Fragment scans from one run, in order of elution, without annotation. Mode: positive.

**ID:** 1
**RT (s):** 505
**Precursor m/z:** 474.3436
mz & rel. int. \\
149.056 & 5 \\
233.937 & 5 \\
245.882 & 17 \\
249.963 & 7 \\
251.863 & 18 \\
295.892 & 12 \\
309.855 & 9 \\
325.927 & 17 \\
327.881 & 97 \\
328.888 & 12 \\
351.909 & 11 \\
361.925 & 11 \\
365.989 & 5 \\
395.989 & 9 \\
396.962 & 8 \\
398.021 & 23 \\
399.073 & 5 \\
414.003 & 13 \\
424.970 & 11 \\
437.991 & 9 \\
456.028 & 100 \\
456.989 & 19 \\
//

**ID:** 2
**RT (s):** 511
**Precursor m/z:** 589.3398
mz & rel. int. \\
312.899 & 13 \\
313.851 & 4 \\
314.879 & 13 \\
526.968 & 34 \\
527.952 & 15 \\
552.965 & 23 \\
553.958 & 18 \\
570.946 & 100 \\
571.933 & 36 \\
//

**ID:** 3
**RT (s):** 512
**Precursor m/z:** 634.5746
mz & rel. int. \\
231.996 & 6 \\
242.014 & 3 \\
259.961 & 5 \\
372.961 & 10 \\
393.048 & 3 \\
487.008 & 10 \\
588.213 & 5 \\
589.171 & 5 \\
606.201 & 100 \\
607.198 & 28 \\
//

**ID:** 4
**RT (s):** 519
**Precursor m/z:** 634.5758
mz & rel. int. \\
231.982 & 4 \\
242.050 & 4 \\
260.060 & 9 \\
372.900 & 4 \\
390.975 & 4 \\
393.058 & 4 \\
487.107 & 9 \\
488.029 & 4 \\
522.025 & 3 \\
573.067 & 4 \\
575.346 & 4 \\
585.305 & 3 \\
588.131 & 7 \\
589.210 & 8 \\
601.132 & 5 \\
606.221 & 100 \\
607.161 & 32 \\
613.961 & 6 \\
615.092 & 13 \\
616.183 & 10 \\
616.977 & 5 \\
//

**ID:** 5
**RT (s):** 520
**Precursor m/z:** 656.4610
mz & rel. int. \\
246.874 & 4 \\
394.988 & 100 \\
395.993 & 16 \\
412.943 & 10 \\
430.982 & 5 \\
432.027 & 4 \\
447.867 & 4 \\
472.915 & 4 \\
493.091 & 4 \\
509.103 & 31 \\
510.060 & 12 \\
524.071 & 7 \\
570.109 & 45 \\
571.046 & 16 \\
619.207 & 5 \\
620.148 & 4 \\
623.881 & 5 \\
636.150 & 6 \\
637.088 & 8 \\
638.197 & 14 \\
638.934 & 6 \\
639.173 & 6 \\
//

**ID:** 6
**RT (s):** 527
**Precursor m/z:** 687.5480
mz & rel. int. \\
326.026 & 11 \\
350.974 & 22 \\
371.026 & 13 \\
371.923 & 12 \\
401.951 & 22 \\
428.143 & 17 \\
498.111 & 30 \\
499.114 & 12 \\
513.933 & 20 \\
514.151 & 24 \\
515.128 & 11 \\
524.113 & 23 \\
525.954 & 11 \\
526.213 & 18 \\
541.941 & 17 \\
542.168 & 21 \\
543.150 & 58 \\
543.779 & 14 \\
544.167 & 100 \\
545.091 & 13 \\
667.445 & 16 \\
670.059 & 19 \\
//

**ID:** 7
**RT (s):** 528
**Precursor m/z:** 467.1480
mz & rel. int. \\
237.953 & 3 \\
279.960 & 4 \\
303.048 & 7 \\
319.031 & 10 \\
320.016 & 4 \\
337.890 & 3 \\
358.867 & 6 \\
362.994 & 5 \\
364.006 & 4 \\
379.007 & 5 \\
381.951 & 6 \\
406.954 & 24 \\
407.979 & 19 \\
421.023 & 6 \\
422.931 & 8 \\
434.920 & 100 \\
436.007 & 31 \\
446.995 & 3 \\
449.019 & 9 \\
450.119 & 5 \\
//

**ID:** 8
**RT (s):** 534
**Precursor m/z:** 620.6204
mz & rel. int. \\
232.005 & 28 \\
233.079 & 4 \\
233.981 & 4 \\
242.074 & 21 \\
243.010 & 4 \\
259.961 & 28 \\
280.002 & 5 \\
359.001 & 36 \\
359.994 & 4 \\
361.101 & 7 \\
377.023 & 14 \\
379.038 & 72 \\
380.002 & 10 \\
409.987 & 40 \\
410.972 & 8 \\
444.104 & 4 \\
493.082 & 48 \\
494.064 & 11 \\
521.113 & 5 \\
574.187 & 5 \\
592.234 & 100 \\
593.191 & 33 \\
//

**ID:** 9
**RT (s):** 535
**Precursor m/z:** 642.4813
mz & rel. int. \\
248.975 & 8 \\
363.097 & 7 \\
381.010 & 100 \\
381.992 & 22 \\
398.996 & 9 \\
495.113 & 36 \\
496.090 & 5 \\
510.113 & 9 \\
556.133 & 16 \\
557.100 & 4 \\
614.184 & 4 \\
//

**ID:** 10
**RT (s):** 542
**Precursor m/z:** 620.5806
mz & rel. int. \\
231.979 & 12 \\
234.056 & 4 \\
242.006 & 11 \\
259.942 & 11 \\
359.015 & 14 \\
377.042 & 5 \\
379.058 & 29 \\
380.029 & 4 \\
401.024 & 10 \\
402.034 & 3 \\
409.976 & 14 \\
493.089 & 20 \\
493.966 & 4 \\
529.052 & 14 \\
530.058 & 6 \\
583.139 & 3 \\
592.241 & 37 \\
593.228 & 14 \\
600.340 & 4 \\
601.199 & 100 \\
602.189 & 36 \\
603.146 & 7 \\
//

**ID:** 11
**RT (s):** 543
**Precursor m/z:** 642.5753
mz & rel. int. \\
248.992 & 7 \\
359.835 & 3 \\
362.986 & 6 \\
380.996 & 100 \\
382.013 & 27 \\
382.954 & 3 \\
399.022 & 9 \\
477.081 & 4 \\
495.115 & 34 \\
496.179 & 10 \\
510.100 & 11 \\
556.099 & 18 \\
596.180 & 10 \\
622.204 & 3 \\
623.111 & 3 \\
625.206 & 4 \\
//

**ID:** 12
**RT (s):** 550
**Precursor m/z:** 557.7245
mz & rel. int. \\
216.939 & 19 \\
243.139 & 26 \\
299.053 & 18 \\
317.107 & 40 \\
355.108 & 27 \\
371.998 & 44 \\
407.036 & 40 \\
423.292 & 22 \\
427.016 & 22 \\
429.156 & 19 \\
473.137 & 40 \\
474.134 & 31 \\
475.212 & 18 \\
493.294 & 22 \\
503.330 & 32 \\
504.254 & 21 \\
521.266 & 80 \\
522.327 & 58 \\
538.998 & 25 \\
539.328 & 100 \\
540.292 & 54 \\
541.330 & 24 \\
//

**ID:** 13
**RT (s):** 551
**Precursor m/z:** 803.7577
mz & rel. int. \\
269.002 & 8 \\
370.953 & 14 \\
431.003 & 100 \\
431.989 & 14 \\
455.049 & 4 \\
473.131 & 17 \\
535.101 & 3 \\
557.238 & 6 \\
568.300 & 4 \\
617.227 & 67 \\
618.207 & 13 \\
641.383 & 5 \\
651.333 & 5 \\
741.425 & 7 \\
743.218 & 4 \\
743.414 & 6 \\
757.172 & 5 \\
767.119 & 4 \\
783.348 & 9 \\
784.401 & 4 \\
785.443 & 7 \\
786.166 & 4 \\
//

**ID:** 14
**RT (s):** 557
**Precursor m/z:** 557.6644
mz & rel. int. \\
269.128 & 10 \\
279.133 & 14 \\
281.049 & 10 \\
293.125 & 11 \\
321.077 & 14 \\
353.139 & 13 \\
393.089 & 12 \\
401.188 & 21 \\
409.135 & 14 \\
423.153 & 10 \\
427.184 & 11 \\
429.244 & 13 \\
473.127 & 12 \\
487.236 & 12 \\
503.283 & 18 \\
504.417 & 21 \\
521.306 & 100 \\
522.325 & 39 \\
537.121 & 19 \\
538.984 & 10 \\
539.336 & 99 \\
540.385 & 22 \\
//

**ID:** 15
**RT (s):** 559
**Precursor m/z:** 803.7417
mz & rel. int. \\
431.040 & 67 \\
431.951 & 24 \\
615.283 & 37 \\
617.337 & 19 \\
651.321 & 19 \\
655.529 & 20 \\
721.080 & 20 \\
721.294 & 16 \\
733.288 & 18 \\
754.290 & 17 \\
757.516 & 18 \\
758.175 & 21 \\
759.113 & 21 \\
765.301 & 44 \\
771.252 & 20 \\
783.271 & 100 \\
784.142 & 35 \\
785.131 & 80 \\
785.333 & 34 \\
786.198 & 29 \\
786.477 & 39 \\
801.481 & 31 \\
//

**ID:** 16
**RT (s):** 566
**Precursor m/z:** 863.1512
mz & rel. int. \\
312.958 & 4 \\
510.972 & 7 \\
573.014 & 3 \\
585.092 & 6 \\
751.182 & 6 \\
801.178 & 3 \\
809.144 & 17 \\
810.141 & 8 \\
813.143 & 3 \\
825.144 & 3 \\
827.141 & 35 \\
828.145 & 16 \\
829.075 & 3 \\
830.177 & 6 \\
831.083 & 5 \\
843.285 & 6 \\
844.193 & 15 \\
845.148 & 100 \\
846.108 & 39 \\
//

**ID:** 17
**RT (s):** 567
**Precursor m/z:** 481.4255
mz & rel. int. \\
144.001 & 4 \\
168.984 & 5 \\
268.875 & 55 \\
269.921 & 7 \\
296.855 & 19 \\
297.930 & 3 \\
333.024 & 3 \\
377.026 & 25 \\
378.084 & 5 \\
399.023 & 11 \\
419.025 & 9 \\
419.913 & 3 \\
421.020 & 69 \\
421.979 & 17 \\
437.048 & 21 \\
438.047 & 7 \\
448.970 & 100 \\
449.974 & 21 \\
461.083 & 4 \\
462.995 & 10 \\
463.980 & 4 \\
//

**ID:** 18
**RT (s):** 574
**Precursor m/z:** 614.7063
mz & rel. int. \\
303.150 & 4 \\
317.030 & 9 \\
318.050 & 8 \\
338.220 & 4 \\
356.208 & 4 \\
490.247 & 8 \\
508.246 & 6 \\
542.412 & 4 \\
560.432 & 80 \\
561.353 & 33 \\
576.375 & 5 \\
577.433 & 3 \\
578.411 & 100 \\
579.391 & 27 \\
594.393 & 3 \\
596.390 & 31 \\
597.357 & 8 \\
//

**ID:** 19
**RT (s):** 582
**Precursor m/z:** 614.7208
mz & rel. int. \\
285.195 & 6 \\
317.067 & 6 \\
318.126 & 6 \\
320.161 & 14 \\
321.115 & 6 \\
338.177 & 44 \\
339.172 & 9 \\
356.165 & 60 \\
357.127 & 10 \\
490.218 & 8 \\
491.253 & 5 \\
508.300 & 7 \\
542.377 & 5 \\
554.932 & 6 \\
560.389 & 82 \\
561.454 & 34 \\
578.397 & 100 \\
579.388 & 21 \\
594.333 & 8 \\
595.319 & 10 \\
596.433 & 58 \\
597.413 & 16 \\
//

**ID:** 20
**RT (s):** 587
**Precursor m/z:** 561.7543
mz & rel. int. \\
231.029 & 11 \\
287.084 & 14 \\
305.102 & 11 \\
307.049 & 13 \\
404.173 & 12 \\
413.206 & 23 \\
417.124 & 17 \\
419.204 & 33 \\
431.191 & 68 \\
432.208 & 23 \\
433.180 & 12 \\
435.206 & 17 \\
445.223 & 32 \\
449.229 & 26 \\
450.194 & 12 \\
463.165 & 12 \\
507.319 & 11 \\
525.363 & 100 \\
526.364 & 41 \\
543.392 & 90 \\
544.217 & 13 \\
544.473 & 24 \\
//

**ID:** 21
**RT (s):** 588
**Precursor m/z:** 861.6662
mz & rel. int. \\
512.898 & 16 \\
530.949 & 9 \\
569.023 & 64 \\
570.006 & 38 \\
571.001 & 6 \\
583.081 & 7 \\
601.035 & 35 \\
602.082 & 13 \\
757.126 & 5 \\
793.066 & 18 \\
794.073 & 10 \\
799.174 & 5 \\
811.080 & 16 \\
812.105 & 5 \\
825.152 & 18 \\
826.144 & 13 \\
829.112 & 100 \\
830.092 & 49 \\
831.089 & 7 \\
843.108 & 49 \\
844.111 & 27 \\
845.105 & 10 \\
//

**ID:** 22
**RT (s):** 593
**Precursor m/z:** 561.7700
mz & rel. int. \\
281.952 & 19 \\
303.020 & 33 \\
319.056 & 23 \\
345.961 & 20 \\
390.088 & 21 \\
408.839 & 20 \\
417.239 & 19 \\
419.136 & 33 \\
431.224 & 87 \\
432.230 & 43 \\
433.262 & 30 \\
435.141 & 27 \\
445.248 & 28 \\
460.228 & 19 \\
464.091 & 21 \\
479.141 & 21 \\
525.405 & 94 \\
526.400 & 38 \\
541.222 & 38 \\
542.141 & 28 \\
543.361 & 100 \\
544.315 & 61 \\
//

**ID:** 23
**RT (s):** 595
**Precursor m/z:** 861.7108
mz & rel. int. \\
512.897 & 8 \\
530.973 & 7 \\
568.992 & 58 \\
569.994 & 27 \\
585.016 & 10 \\
601.075 & 47 \\
602.064 & 14 \\
793.094 & 16 \\
794.114 & 10 \\
799.152 & 8 \\
801.201 & 8 \\
811.104 & 14 \\
812.079 & 8 \\
825.118 & 26 \\
826.144 & 15 \\
827.148 & 12 \\
829.107 & 100 \\
830.083 & 49 \\
831.020 & 7 \\
843.145 & 71 \\
844.158 & 30 \\
859.531 & 17 \\
//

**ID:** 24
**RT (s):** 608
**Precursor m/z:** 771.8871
mz & rel. int. \\
243.035 & 4 \\
287.022 & 7 \\
315.042 & 7 \\
331.101 & 8 \\
358.979 & 5 \\
375.069 & 7 \\
419.040 & 17 \\
435.037 & 6 \\
463.099 & 7 \\
479.068 & 8 \\
507.153 & 32 \\
508.113 & 6 \\
523.142 & 17 \\
551.235 & 11 \\
645.227 & 21 \\
646.286 & 5 \\
685.322 & 100 \\
686.317 & 40 \\
687.304 & 11 \\
699.340 & 6 \\
750.397 & 9 \\
751.319 & 10 \\
//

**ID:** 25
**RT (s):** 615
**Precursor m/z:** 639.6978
mz & rel. int. \\
198.976 & 6 \\
214.995 & 7 \\
242.995 & 8 \\
258.985 & 4 \\
271.004 & 13 \\
286.980 & 19 \\
302.924 & 6 \\
331.019 & 8 \\
347.013 & 8 \\
375.022 & 33 \\
390.934 & 10 \\
419.041 & 17 \\
513.078 & 33 \\
514.149 & 17 \\
515.093 & 3 \\
553.183 & 100 \\
554.088 & 24 \\
554.972 & 5 \\
567.180 & 7 \\
568.248 & 6 \\
620.230 & 5 \\
621.268 & 3 \\
//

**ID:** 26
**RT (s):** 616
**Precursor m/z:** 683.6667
mz & rel. int. \\
242.957 & 11 \\
257.003 & 5 \\
286.963 & 10 \\
302.998 & 9 \\
314.980 & 7 \\
330.993 & 12 \\
346.984 & 8 \\
359.056 & 8 \\
375.042 & 7 \\
390.995 & 7 \\
419.016 & 35 \\
434.998 & 20 \\
463.122 & 15 \\
464.022 & 6 \\
557.196 & 43 \\
558.050 & 8 \\
597.218 & 100 \\
598.254 & 21 \\
599.201 & 7 \\
611.170 & 7 \\
664.295 & 6 \\
666.703 & 13 \\
//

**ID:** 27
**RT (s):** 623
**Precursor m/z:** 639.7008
mz & rel. int. \\
214.953 & 4 \\
242.947 & 3 \\
270.974 & 5 \\
286.975 & 8 \\
302.940 & 4 \\
341.049 & 100 \\
342.050 & 26 \\
375.012 & 11 \\
391.035 & 5 \\
392.024 & 3 \\
419.057 & 8 \\
491.110 & 4 \\
513.147 & 17 \\
514.083 & 4 \\
553.167 & 20 \\
554.157 & 7 \\
555.118 & 5 \\
595.338 & 3 \\
598.134 & 9 \\
599.144 & 3 \\
621.283 & 3 \\
//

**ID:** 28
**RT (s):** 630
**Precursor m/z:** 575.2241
mz & rel. int. \\
296.873 & 3 \\
312.906 & 6 \\
313.813 & 3 \\
339.161 & 4 \\
480.894 & 16 \\
481.884 & 7 \\
494.924 & 3 \\
510.976 & 6 \\
512.968 & 8 \\
514.235 & 3 \\
514.839 & 4 \\
530.972 & 7 \\
538.956 & 100 \\
539.972 & 27 \\
555.220 & 4 \\
556.052 & 3 \\
556.400 & 11 \\
556.937 & 43 \\
557.930 & 13 \\
558.180 & 3 \\
//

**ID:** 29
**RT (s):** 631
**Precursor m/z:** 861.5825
mz & rel. int. \\
568.988 & 9 \\
569.986 & 8 \\
767.100 & 7 \\
769.047 & 11 \\
793.105 & 78 \\
794.078 & 38 \\
795.094 & 9 \\
811.099 & 100 \\
812.071 & 44 \\
813.070 & 3 \\
825.128 & 9 \\
826.118 & 4 \\
829.072 & 27 \\
830.090 & 14 \\
843.155 & 17 \\
844.123 & 8 \\
//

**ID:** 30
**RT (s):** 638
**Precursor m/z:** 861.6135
mz & rel. int. \\
569.030 & 17 \\
570.036 & 12 \\
571.043 & 3 \\
583.082 & 6 \\
600.992 & 3 \\
725.053 & 6 \\
726.180 & 3 \\
767.106 & 7 \\
768.060 & 3 \\
769.086 & 12 \\
770.141 & 4 \\
793.140 & 86 \\
794.082 & 54 \\
795.113 & 11 \\
811.134 & 100 \\
812.089 & 44 \\
825.145 & 14 \\
826.113 & 9 \\
829.134 & 43 \\
830.101 & 24 \\
843.114 & 36 \\
844.117 & 17 \\
//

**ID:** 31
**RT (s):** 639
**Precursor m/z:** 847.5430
mz & rel. int. \\
312.926 & 11 \\
510.943 & 27 \\
511.913 & 9 \\
512.923 & 6 \\
536.927 & 6 \\
554.975 & 9 \\
573.948 & 7 \\
585.083 & 30 \\
586.096 & 8 \\
753.174 & 34 \\
754.157 & 26 \\
769.136 & 7 \\
785.181 & 12 \\
786.162 & 9 \\
787.138 & 8 \\
794.238 & 6 \\
803.181 & 8 \\
811.164 & 92 \\
812.165 & 49 \\
828.103 & 6 \\
829.124 & 100 \\
830.129 & 50 \\
//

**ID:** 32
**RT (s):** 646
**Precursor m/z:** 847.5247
mz & rel. int. \\
312.917 & 13 \\
484.891 & 5 \\
510.955 & 23 \\
511.969 & 7 \\
512.929 & 12 \\
554.948 & 10 \\
555.987 & 7 \\
573.045 & 9 \\
585.061 & 14 \\
586.051 & 6 \\
753.136 & 39 \\
754.128 & 14 \\
767.143 & 5 \\
785.101 & 11 \\
793.127 & 9 \\
794.130 & 5 \\
803.223 & 7 \\
811.139 & 100 \\
812.164 & 40 \\
814.113 & 8 \\
829.154 & 92 \\
830.111 & 42 \\
//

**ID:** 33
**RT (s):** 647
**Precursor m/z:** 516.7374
mz & rel. int. \\
232.080 & 3 \\
247.104 & 12 \\
260.051 & 10 \\
265.137 & 20 \\
266.166 & 6 \\
292.164 & 100 \\
293.109 & 27 \\
310.126 & 21 \\
311.109 & 4 \\
338.083 & 59 \\
339.073 & 9 \\
435.050 & 8 \\
488.320 & 6 \\
499.097 & 5 \\
//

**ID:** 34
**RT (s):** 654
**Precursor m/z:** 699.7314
mz & rel. int. \\
337.114 & 15 \\
359.000 & 35 \\
360.032 & 7 \\
384.942 & 100 \\
385.944 & 20 \\
402.972 & 12 \\
//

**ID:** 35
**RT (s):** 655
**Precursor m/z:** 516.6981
mz & rel. int. \\
247.188 & 9 \\
248.105 & 3 \\
260.110 & 5 \\
265.131 & 22 \\
266.102 & 4 \\
292.130 & 100 \\
293.111 & 17 \\
310.110 & 17 \\
338.102 & 50 \\
339.119 & 11 \\
488.249 & 5 \\
499.326 & 4 \\
//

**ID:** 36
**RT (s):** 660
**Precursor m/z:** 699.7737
mz & rel. int. \\
337.038 & 23 \\
338.119 & 7 \\
359.017 & 26 \\
359.979 & 3 \\
384.953 & 100 \\
385.915 & 14 \\
402.995 & 7 \\
//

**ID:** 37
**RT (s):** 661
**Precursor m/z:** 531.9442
mz & rel. int. \\
161.044 & 4 \\
181.027 & 5 \\
188.979 & 22 \\
206.961 & 77 \\
234.957 & 44 \\
245.046 & 15 \\
261.031 & 6 \\
263.061 & 18 \\
278.195 & 5 \\
279.149 & 100 \\
280.040 & 10 \\
281.121 & 14 \\
291.053 & 4 \\
297.054 & 10 \\
352.131 & 8 \\
362.823 & 5 \\
411.175 & 8 \\
448.943 & 12 \\
451.075 & 6 \\
487.002 & 8 \\
499.218 & 19 \\
513.177 & 6 \\
//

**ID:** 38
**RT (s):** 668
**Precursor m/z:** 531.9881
mz & rel. int. \\
188.985 & 5 \\
206.998 & 29 \\
235.000 & 22 \\
243.037 & 7 \\
245.149 & 9 \\
261.103 & 6 \\
263.069 & 5 \\
279.088 & 100 \\
280.241 & 9 \\
281.143 & 5 \\
297.065 & 18 \\
306.120 & 9 \\
324.110 & 8 \\
411.188 & 6 \\
448.978 & 20 \\
450.049 & 8 \\
451.100 & 7 \\
499.247 & 20 \\
500.258 & 10 \\
512.346 & 5 \\
513.163 & 18 \\
515.121 & 6 \\
//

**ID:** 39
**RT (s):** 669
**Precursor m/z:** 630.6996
mz & rel. int. \\
221.047 & 5 \\
269.109 & 6 \\
277.069 & 5 \\
279.101 & 8 \\
297.082 & 8 \\
337.938 & 9 \\
341.026 & 6 \\
381.083 & 6 \\
390.897 & 5 \\
393.015 & 10 \\
394.036 & 16 \\
447.137 & 18 \\
473.104 & 7 \\
482.026 & 8 \\
558.245 & 7 \\
576.447 & 7 \\
594.345 & 37 \\
610.309 & 15 \\
610.466 & 8 \\
611.359 & 16 \\
612.440 & 100 \\
613.406 & 23 \\
//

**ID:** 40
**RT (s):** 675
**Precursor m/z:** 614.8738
mz & rel. int. \\
560.391 & 25 \\
561.394 & 21 \\
578.419 & 100 \\
579.417 & 38 \\
596.398 & 79 \\
597.403 & 22 \\
//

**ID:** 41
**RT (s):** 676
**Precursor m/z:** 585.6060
mz & rel. int. \\
288.864 & 4 \\
319.024 & 12 \\
337.048 & 100 \\
338.063 & 15 \\
//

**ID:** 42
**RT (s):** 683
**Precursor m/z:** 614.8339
mz & rel. int. \\
560.398 & 26 \\
561.419 & 17 \\
576.451 & 10 \\
577.428 & 4 \\
578.425 & 100 \\
579.405 & 36 \\
594.449 & 23 \\
595.429 & 10 \\
596.420 & 81 \\
597.379 & 21 \\
//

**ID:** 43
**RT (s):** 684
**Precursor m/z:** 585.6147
mz & rel. int. \\
244.943 & 5 \\
288.899 & 12 \\
319.111 & 5 \\
337.070 & 100 \\
338.086 & 14 \\
339.060 & 3 \\
351.073 & 13 \\
501.088 & 3 \\
548.344 & 4 \\
565.364 & 6 \\
566.249 & 6 \\
//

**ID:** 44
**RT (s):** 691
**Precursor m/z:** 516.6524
mz & rel. int. \\
247.107 & 10 \\
260.030 & 7 \\
265.148 & 18 \\
292.139 & 100 \\
293.168 & 17 \\
310.122 & 20 \\
338.089 & 60 \\
339.108 & 11 \\
488.345 & 6 \\
//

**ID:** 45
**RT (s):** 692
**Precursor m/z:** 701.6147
mz & rel. int. \\
339.062 & 5 \\
359.004 & 61 \\
360.061 & 13 \\
384.959 & 100 \\
385.961 & 13 \\
402.987 & 11 \\
553.178 & 6 \\
619.168 & 17 \\
633.347 & 5 \\
681.428 & 4 \\
683.309 & 5 \\
//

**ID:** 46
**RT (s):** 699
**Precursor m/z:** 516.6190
mz & rel. int. \\
247.140 & 13 \\
260.070 & 6 \\
265.161 & 16 \\
292.133 & 100 \\
293.134 & 19 \\
310.116 & 18 \\
338.081 & 52 \\
339.073 & 4 \\
488.193 & 3 \\
//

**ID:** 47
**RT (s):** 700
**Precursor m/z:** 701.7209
mz & rel. int. \\
339.129 & 6 \\
359.014 & 49 \\
360.028 & 8 \\
384.994 & 100 \\
385.932 & 18 \\
402.983 & 11 \\
//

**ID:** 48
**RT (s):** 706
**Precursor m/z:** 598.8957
mz & rel. int. \\
340.210 & 4 \\
544.401 & 19 \\
545.393 & 9 \\
562.436 & 88 \\
563.431 & 43 \\
580.402 & 100 \\
581.400 & 26 \\
//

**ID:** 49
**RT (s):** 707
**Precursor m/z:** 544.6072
mz & rel. int. \\
232.082 & 22 \\
233.090 & 3 \\
244.067 & 4 \\
260.084 & 47 \\
261.026 & 5 \\
276.026 & 3 \\
288.054 & 100 \\
289.043 & 21 \\
290.035 & 4 \\
318.070 & 4 \\
323.018 & 4 \\
414.981 & 3 \\
471.065 & 7 \\
498.261 & 4 \\
516.382 & 23 \\
517.322 & 10 \\
526.277 & 7 \\
527.143 & 21 \\
//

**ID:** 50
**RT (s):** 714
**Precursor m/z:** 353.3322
mz & rel. int. \\
125.053 & 60 \\
206.897 & 94 \\
253.959 & 22 \\
261.053 & 47 \\
307.053 & 28 \\
319.053 & 59 \\
335.896 & 40 \\
336.397 & 100 \\
//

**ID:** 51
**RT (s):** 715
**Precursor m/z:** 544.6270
mz & rel. int. \\
232.065 & 22 \\
233.017 & 4 \\
260.072 & 42 \\
261.088 & 8 \\
274.032 & 3 \\
276.062 & 3 \\
288.034 & 100 \\
289.026 & 17 \\
318.043 & 5 \\
498.301 & 3 \\
516.309 & 39 \\
517.361 & 16 \\
526.275 & 5 \\
//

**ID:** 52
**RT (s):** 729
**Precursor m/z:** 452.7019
mz & rel. int. \\
172.176 & 6 \\
184.127 & 6 \\
310.216 & 10 \\
311.248 & 3 \\
312.231 & 100 \\
313.195 & 21 \\
//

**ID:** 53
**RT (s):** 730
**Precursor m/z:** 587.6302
mz & rel. int. \\
289.033 & 6 \\
306.767 & 6 \\
335.047 & 8 \\
336.034 & 7 \\
337.164 & 19 \\
339.111 & 41 \\
353.211 & 8 \\
413.101 & 7 \\
426.183 & 7 \\
439.121 & 9 \\
473.238 & 6 \\
481.122 & 6 \\
497.176 & 22 \\
499.209 & 100 \\
500.224 & 25 \\
503.092 & 18 \\
505.071 & 14 \\
544.147 & 8 \\
555.128 & 7 \\
567.410 & 18 \\
568.308 & 17 \\
569.373 & 7 \\
//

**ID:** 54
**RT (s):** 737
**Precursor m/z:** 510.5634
mz & rel. int. \\
234.034 & 6 \\
246.035 & 4 \\
259.126 & 7 \\
274.142 & 17 \\
275.119 & 5 \\
276.143 & 10 \\
300.109 & 3 \\
304.140 & 23 \\
305.117 & 6 \\
425.945 & 3 \\
462.276 & 3 \\
480.257 & 100 \\
481.273 & 44 \\
482.257 & 8 \\
492.259 & 4 \\
//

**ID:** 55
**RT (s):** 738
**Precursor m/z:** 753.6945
mz & rel. int. \\
256.913 & 27 \\
337.013 & 41 \\
411.028 & 67 \\
412.037 & 25 \\
413.044 & 53 \\
419.013 & 76 \\
423.040 & 13 \\
437.004 & 75 \\
437.991 & 31 \\
439.085 & 33 \\
457.063 & 23 \\
499.221 & 100 \\
500.243 & 21 \\
517.088 & 20 \\
517.335 & 20 \\
518.241 & 24 \\
571.237 & 24 \\
669.358 & 23 \\
670.332 & 24 \\
670.752 & 21 \\
733.460 & 26 \\
735.321 & 19 \\
//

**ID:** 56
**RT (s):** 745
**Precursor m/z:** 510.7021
mz & rel. int. \\
234.138 & 6 \\
246.075 & 8 \\
247.005 & 3 \\
259.123 & 4 \\
274.100 & 16 \\
275.188 & 4 \\
276.172 & 6 \\
304.112 & 25 \\
305.199 & 6 \\
480.279 & 100 \\
481.257 & 39 \\
482.220 & 8 \\
//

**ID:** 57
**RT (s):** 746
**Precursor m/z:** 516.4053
mz & rel. int. \\
216.208 & 6 \\
234.885 & 5 \\
247.116 & 8 \\
258.158 & 6 \\
265.165 & 24 \\
276.994 & 14 \\
292.173 & 100 \\
293.109 & 16 \\
310.103 & 32 \\
334.963 & 8 \\
338.107 & 64 \\
347.841 & 8 \\
374.831 & 6 \\
375.857 & 13 \\
439.773 & 5 \\
471.108 & 7 \\
482.198 & 6 \\
484.285 & 7 \\
488.268 & 6 \\
497.326 & 7 \\
498.148 & 11 \\
499.263 & 6 \\
//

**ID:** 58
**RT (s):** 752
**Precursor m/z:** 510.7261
mz & rel. int. \\
234.082 & 8 \\
246.055 & 6 \\
259.119 & 4 \\
274.150 & 18 \\
275.132 & 6 \\
276.123 & 6 \\
304.126 & 25 \\
480.274 & 100 \\
481.258 & 42 \\
482.250 & 11 \\
//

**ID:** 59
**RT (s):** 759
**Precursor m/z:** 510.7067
mz & rel. int. \\
175.086 & 3 \\
234.070 & 4 \\
246.047 & 5 \\
259.111 & 5 \\
274.127 & 18 \\
275.129 & 5 \\
276.114 & 7 \\
286.110 & 4 \\
304.110 & 23 \\
305.113 & 7 \\
452.288 & 3 \\
480.268 & 100 \\
481.249 & 31 \\
482.286 & 11 \\
//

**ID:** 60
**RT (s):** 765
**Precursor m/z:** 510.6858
mz & rel. int. \\
147.041 & 4 \\
177.136 & 6 \\
246.060 & 8 \\
274.118 & 17 \\
276.133 & 11 \\
304.092 & 25 \\
305.166 & 3 \\
462.209 & 3 \\
480.285 & 100 \\
481.294 & 47 \\
482.271 & 9 \\
492.347 & 5 \\
//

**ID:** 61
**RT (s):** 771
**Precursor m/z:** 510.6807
mz & rel. int. \\
234.087 & 7 \\
246.079 & 5 \\
259.140 & 6 \\
272.031 & 3 \\
274.170 & 19 \\
275.109 & 5 \\
276.113 & 8 \\
304.122 & 18 \\
305.130 & 7 \\
452.350 & 5 \\
462.247 & 4 \\
480.262 & 100 \\
481.253 & 40 \\
482.282 & 11 \\
//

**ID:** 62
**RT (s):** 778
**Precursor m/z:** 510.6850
mz & rel. int. \\
189.150 & 3 \\
234.062 & 6 \\
246.075 & 5 \\
259.077 & 4 \\
274.134 & 21 \\
276.108 & 8 \\
304.104 & 22 \\
305.171 & 5 \\
452.272 & 4 \\
462.239 & 3 \\
480.277 & 100 \\
481.230 & 38 \\
482.256 & 6 \\
//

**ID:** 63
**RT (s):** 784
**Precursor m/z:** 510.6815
mz & rel. int. \\
234.080 & 5 \\
246.063 & 5 \\
259.130 & 4 \\
274.121 & 18 \\
276.116 & 5 \\
286.150 & 5 \\
304.098 & 23 \\
305.118 & 3 \\
480.298 & 100 \\
481.270 & 34 \\
482.314 & 4 \\
//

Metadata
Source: Fungi
Instrument: amaZon X
Preparation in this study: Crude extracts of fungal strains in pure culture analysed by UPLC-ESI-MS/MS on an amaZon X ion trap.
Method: UPLC-ESI-MS/MS, amaZon X
Setting: root endosphere isolate
Material: crude extract of pure fungal culture
Data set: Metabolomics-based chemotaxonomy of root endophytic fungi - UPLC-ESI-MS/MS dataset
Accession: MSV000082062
